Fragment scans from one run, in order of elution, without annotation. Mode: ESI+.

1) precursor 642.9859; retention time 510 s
133.0853; 100 | 124.0797; 56 | 177.1120; 53 | 102.0661; 50 | 146.0929; 35 | 340.2597; 22 | 155.0983; 18 | 144.0764; 18 | 326.2437; 18 | 168.1064; 18 | 221.1380; 16 | 188.1029; 15 | 117.0902; 14 | 354.2745; 14 | 100.1107; 14 | 166.0900; 14 | 199.1254; 13 | 156.1015; 10 | 99.0796; 10 | 265.1635; 9 | 210.1159; 9 | 243.1505; 9

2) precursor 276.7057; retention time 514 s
220.0882; 100 | 192.0937; 25 | 205.1007; 14 | 235.1120; 13 | 203.0850; 10 | 202.0759; 5 | 197.1292; 4

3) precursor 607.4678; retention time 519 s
133.0852; 100 | 100.1108; 95 | 354.2746; 89 | 102.0662; 58 | 124.0799; 57 | 177.1124; 51 | 368.2903; 50 | 146.0931; 47 | 156.1016; 40 | 495.3898; 34 | 155.0982; 22 | 221.1383; 20 | 224.1647; 20 | 481.3745; 19 | 128.1064; 17 | 168.1068; 17 | 166.0893; 17 | 355.2779; 17 | 144.0765; 17 | 188.1030; 15 | 199.1241; 13 | 241.1910; 13

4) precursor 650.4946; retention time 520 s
133.0852; 100 | 102.0664; 71 | 100.1108; 70 | 156.1016; 55 | 124.0800; 55 | 177.1121; 44 | 340.2598; 38 | 128.1065; 34 | 146.0932; 33 | 142.0854; 31 | 354.2747; 30 | 326.2444; 20 | 144.0764; 20 | 114.0902; 19 | 117.0897; 18 | 155.0984; 16 | 224.1636; 14 | 166.0898; 13 | 210.1487; 12 | 368.2894; 11 | 241.1906; 11 | 227.1748; 11

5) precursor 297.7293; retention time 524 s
100.1109; 100 | 283.0908; 24 | 101.1152; 14 | 260.1229; 11 | 269.1298; 11 | 128.1058; 9 | 164.1462; 8 | 227.1747; 8 | 224.1633; 8 | 220.0890; 8 | 258.1265; 6 | 295.2021; 6 | 114.0905; 6 | 284.2008; 6 | 105.0330; 5 | 272.1684; 5 | 224.1114; 5 | 223.9389; 4 | 97.0629; 4 | 156.0981; 4 | 199.1788; 4 | 249.0880; 4

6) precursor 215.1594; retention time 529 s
191.0857; 100 | 190.0788; 43 | 167.1241; 34 | 154.0725; 22 | 98.0589; 18 | 153.1121; 17 | 168.0820; 16 | 148.0381; 16 | 166.1177; 16 | 152.0921; 15 | 168.1303; 15 | 187.1386; 15 | 121.0753; 15 | 129.0671; 15 | 153.0653; 15 | 175.0391; 15 | 110.0580; 14 | 115.0532; 14 | 101.9213; 14 | 124.0753; 14 | 160.0986; 14 | 192.0981; 14

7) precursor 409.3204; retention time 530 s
400.3184; 100 | 409.3232; 94 | 400.8167; 49 | 100.1103; 36 | 205.0972; 28 | 401.3253; 22 | 382.7985; 21 | 109.0995; 21 | 177.1026; 21 | 156.1009; 20 | 174.0552; 18 | 391.8054; 14 | 383.3007; 14 | 227.1732; 11 | 373.7930; 11 | 401.8242; 11 | 114.0904; 10 | 392.3099; 10 | 95.0845; 10 | 340.2620; 10 | 275.2090; 9 | 354.2767; 9

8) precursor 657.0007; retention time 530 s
133.0853; 100 | 124.0799; 56 | 177.1122; 52 | 102.0662; 51 | 146.0931; 41 | 155.0983; 23 | 221.1382; 23 | 144.0758; 20 | 354.2751; 17 | 100.1104; 16 | 117.0902; 15 | 168.1069; 15 | 199.1255; 15 | 188.1029; 15 | 340.2586; 15 | 166.0894; 14 | 156.1013; 14 | 99.0790; 13 | 210.1161; 11 | 157.1219; 9 | 190.1197; 9 | 131.0697; 9

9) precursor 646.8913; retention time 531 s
133.0851; 100 | 177.1118; 56 | 124.0797; 52 | 102.0663; 51 | 146.0932; 34 | 155.0987; 20 | 168.1067; 19 | 221.1383; 19 | 117.0897; 18 | 144.0762; 17 | 166.0896; 15 | 188.1028; 12 | 199.1250; 12 | 99.0793; 10 | 190.1195; 9 | 232.1289; 7 | 134.0887; 7 | 254.1431; 7 | 210.1158; 7 | 340.2597; 6 | 131.0698; 6 | 157.1224; 6

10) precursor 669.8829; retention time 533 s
133.0853; 100 | 356.2185; 53 | 124.0798; 52 | 177.1121; 49 | 102.0662; 40 | 469.3013; 32 | 146.0937; 32 | 328.2230; 22 | 166.0900; 22 | 117.0905; 20 | 144.0759; 20 | 168.1066; 20 | 221.1388; 15 | 239.1387; 15 | 155.0985; 14 | 188.1030; 13 | 200.1279; 11 | 232.1294; 11 | 570.3278; 11 | 253.1530; 10 | 357.2217; 10 | 210.1171; 10

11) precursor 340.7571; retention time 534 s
100.1110; 100 | 114.0912; 93 | 134.9552; 61 | 95.0851; 46 | 101.1136; 39 | 220.0867; 36 | 142.0875; 34 | 203.0851; 34 | 129.1049; 34 | 137.0824; 32 | 287.1932; 32 | 115.0538; 30 | 199.1758; 28 | 215.1675; 28 | 105.0684; 26 | 128.0689; 25 | 144.0437; 24 | 162.1042; 24 | 163.0065; 23 | 192.0904; 23 | 206.1668; 23 | 337.2273; 22

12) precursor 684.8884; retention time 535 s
133.0855; 100 | 177.1125; 56 | 102.0662; 50 | 124.0800; 46 | 146.0930; 40 | 370.2342; 35 | 117.0904; 32 | 483.3168; 28 | 155.0988; 25 | 221.1388; 22 | 144.0763; 19 | 253.1544; 18 | 168.1067; 18 | 271.1653; 18 | 166.0892; 17 | 340.2594; 15 | 188.1035; 14 | 371.2346; 14 | 326.2435; 14 | 342.2399; 14 | 199.1256; 11 | 190.1200; 10

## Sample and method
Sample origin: Photorhabdus or Xenorhabdus
Instrument: impact
Preparation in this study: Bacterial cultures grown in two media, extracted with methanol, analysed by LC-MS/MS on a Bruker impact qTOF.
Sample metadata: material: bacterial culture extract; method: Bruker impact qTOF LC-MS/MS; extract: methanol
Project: PhotoXeno Thai screen
MassIVE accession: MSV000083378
